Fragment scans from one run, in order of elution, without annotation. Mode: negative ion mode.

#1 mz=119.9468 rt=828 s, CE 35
61.9881:100 64.6949:10 70.3510:10 74.6663:9 76.9808:10 91.4501:9 110.2960:9

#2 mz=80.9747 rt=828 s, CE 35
56.5152:89 58.0765:97 59.8246:89 66.0163:93 73.4686:90 78.9257:100

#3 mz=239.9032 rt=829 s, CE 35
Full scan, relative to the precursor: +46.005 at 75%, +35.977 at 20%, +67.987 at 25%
82.5650:84 97.4255:86 107.2344:99 162.0029:81 176.5998:82 198.2812:100

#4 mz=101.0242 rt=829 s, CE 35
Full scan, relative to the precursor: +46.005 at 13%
51.3787:86 51.8765:88 63.8941:84 64.4253:86 70.2394:100 85.4019:85 98.8235:86

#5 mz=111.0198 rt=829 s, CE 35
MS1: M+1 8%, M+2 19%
51.9180:72 56.5410:100 62.3761:78 67.1081:82 69.2457:83 80.0430:79

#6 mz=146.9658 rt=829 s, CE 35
61.9881:100

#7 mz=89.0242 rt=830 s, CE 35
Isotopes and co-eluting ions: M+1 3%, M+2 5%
52.7159:18 76.1009:18 78.3090:16 80.7388:17 83.3259:17 84.9076:17 85.5554:18 89.0242:100

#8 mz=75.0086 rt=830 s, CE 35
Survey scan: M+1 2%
56.1533:11 57.8283:12 61.7533:12 63.8271:12 64.3693:12 66.7666:13 72.6356:12 75.0085:100

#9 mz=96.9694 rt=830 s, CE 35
53.7244:6 57.5449:7 61.4416:8 76.5255:7 78.9588:100 79.9571:89 83.3449:7

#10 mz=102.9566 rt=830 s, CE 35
54.1424:87 54.1579:100 55.7200:81 56.8359:85 61.0762:85 61.7148:93 62.7860:75 63.0496:74 63.1340:77 76.0377:85

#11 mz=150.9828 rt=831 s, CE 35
63.0027:100 67.0468:58 87.0304:54 106.9926:68 114.0586:53 138.0468:52

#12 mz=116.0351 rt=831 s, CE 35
52.0333:77 60.5376:75 67.1450:73 73.4811:73 77.1585:68 80.7859:78 99.9254:100

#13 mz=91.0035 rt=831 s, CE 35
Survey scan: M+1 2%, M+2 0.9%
50.3918:85 51.2476:100 53.0306:92 61.4079:85 70.5468:95 86.3457:87

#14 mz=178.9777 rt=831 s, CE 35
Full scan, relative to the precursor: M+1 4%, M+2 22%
62.0838:4 90.9978:100 94.9928:6 134.9877:100 145.8799:5 178.9775:9

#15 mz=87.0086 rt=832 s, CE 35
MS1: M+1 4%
52.0387:86 65.9672:100 71.5541:87

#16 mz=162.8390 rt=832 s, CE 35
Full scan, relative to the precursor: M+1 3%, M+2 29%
55.9190:26 61.0256:33 61.9880:39 72.9388:29 76.0582:25 76.9514:27 162.8388:100

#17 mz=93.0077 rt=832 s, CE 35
61.4375:100

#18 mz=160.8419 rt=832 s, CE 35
57.8929:19 72.0226:19 74.0328:23 85.0067:18 91.9333:20 104.9859:17 160.8417:100

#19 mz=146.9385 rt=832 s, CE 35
61.9881:100

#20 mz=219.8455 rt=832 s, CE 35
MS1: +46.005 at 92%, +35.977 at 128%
52.0176:71 63.0028:52 117.8874:59 129.8667:100 201.1402:56 205.2154:54

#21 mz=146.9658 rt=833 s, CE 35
61.9881:100

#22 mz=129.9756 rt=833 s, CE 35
61.9881:100 62.5068:2 72.8404:2 89.5362:2 94.2668:2 125.7779:2 127.2544:2

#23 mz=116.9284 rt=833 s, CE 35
73.0292:26 99.9255:100 113.9710:6 116.9282:78

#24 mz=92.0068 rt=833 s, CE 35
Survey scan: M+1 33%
51.7523:100 51.7590:73 53.1259:71 78.1316:69

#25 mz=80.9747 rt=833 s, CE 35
58.0598:84 59.2811:78 62.0607:100 65.2122:93 66.2363:87 66.4980:83 67.0966:91 67.2245:87

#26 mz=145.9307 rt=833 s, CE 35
52.1885:27 61.3540:28 61.3644:27 61.9880:100 66.9583:34 74.0580:29 74.4173:26 81.7552:24 89.1365:26

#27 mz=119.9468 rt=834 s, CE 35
56.1411:9 56.4236:9 61.6420:10 61.9881:100 74.7894:9 100.4417:8

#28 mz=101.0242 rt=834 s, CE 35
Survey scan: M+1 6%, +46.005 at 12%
56.4503:89 57.0728:86 58.3024:97 73.7985:89 79.0791:100 82.2750:92 96.6125:94

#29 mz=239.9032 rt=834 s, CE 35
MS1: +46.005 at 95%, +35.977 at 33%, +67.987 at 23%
55.0378:51 60.0401:49 101.0133:65 142.8256:55 150.0005:66 150.0074:61 150.0141:100 201.0841:59 204.0995:68

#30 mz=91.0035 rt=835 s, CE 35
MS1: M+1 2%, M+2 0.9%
51.9210:100 60.0185:89 66.6754:86 71.4367:91 80.6277:91 81.0881:85

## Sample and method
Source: Vibrio cholerae
Instrument: Thermo Fusion Orbitrap
Method: rp neg
Strain: N16961 background
Material: bacterial cells
Dataset: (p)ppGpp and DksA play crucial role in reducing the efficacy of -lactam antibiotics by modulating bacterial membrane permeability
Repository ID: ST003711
